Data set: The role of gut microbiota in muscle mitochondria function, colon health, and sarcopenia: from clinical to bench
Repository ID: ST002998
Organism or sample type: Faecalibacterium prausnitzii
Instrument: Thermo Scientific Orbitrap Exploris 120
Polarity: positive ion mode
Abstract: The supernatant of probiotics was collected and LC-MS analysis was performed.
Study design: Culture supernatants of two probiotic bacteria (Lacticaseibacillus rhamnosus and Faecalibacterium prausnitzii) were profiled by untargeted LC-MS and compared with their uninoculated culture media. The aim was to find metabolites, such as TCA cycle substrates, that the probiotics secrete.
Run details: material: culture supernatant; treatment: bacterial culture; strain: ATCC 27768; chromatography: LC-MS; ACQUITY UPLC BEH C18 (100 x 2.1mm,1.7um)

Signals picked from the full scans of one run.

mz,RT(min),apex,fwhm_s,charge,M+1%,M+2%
447.2,2.18,1.3e6,4,-,-,-
362.2,2.18,7.7e5,7,-,-,-
274.2,2.18,7.4e5,3,-,-,-
543.3,2.18,5.5e5,8,-,-,-
173.1,2.18,5.0e5,4,-,-,-
865.5,2.18,4.0e5,3,-,-,-
1062.6,2.18,3.9e5,3,1,57,-
755.4,2.18,3.2e5,4,-,-,-
298.2,2.18,2.9e5,9,-,-,-
985.6,2.18,2.4e5,3,-,-,-
1006.6,2.18,2.2e5,5,-,-,-
527.3,2.19,1.7e6,7,1,35,-
165.1,2.19,8.6e5,4,-,-,-
334.2,2.19,6.9e5,9,-,-,-
885.5,2.19,5.9e5,4,1,50,-
461.2,2.19,5.3e5,5,-,-,-
265.2,2.19,5.0e5,4,-,-,-
386.2,2.19,2.3e5,3,-,-,-
290.1,2.19,2.2e5,7,-,-,-
413.2,2.20,3.3e6,3,-,-,-
657.4,2.20,2.9e6,4,-,-,-
627.4,2.20,1.7e6,3,-,-,-
596.3,2.20,1.6e6,7,-,-,-
435.2,2.20,1.1e6,4,-,-,-
259.2,2.20,6.2e5,3,-,-,-
899.6,2.20,5.7e5,5,1,44,-
679.4,2.20,5.2e5,7,1,46,-
171.1,2.20,4.6e5,5,-,-,-
390.2,2.20,4.6e5,4,-,-,-
675.4,2.20,3.8e5,5,-,-,-
389.2,2.20,3.8e5,3,-,-,-
933.5,2.20,3.6e5,3,-,-,-
1115.6,2.20,3.3e5,3,-,-,-
857.5,2.20,3.3e5,5,1,69,-
591.4,2.20,2.6e5,10,-,-,-
709.9,2.20,2.4e5,7,-,-,-
630.4,2.20,2.3e5,13,-,-,-
275.1,2.21,2.5e6,4,-,-,-
550.3,2.21,2.4e6,5,-,-,-
532.3,2.21,2.0e6,4,1,30,-
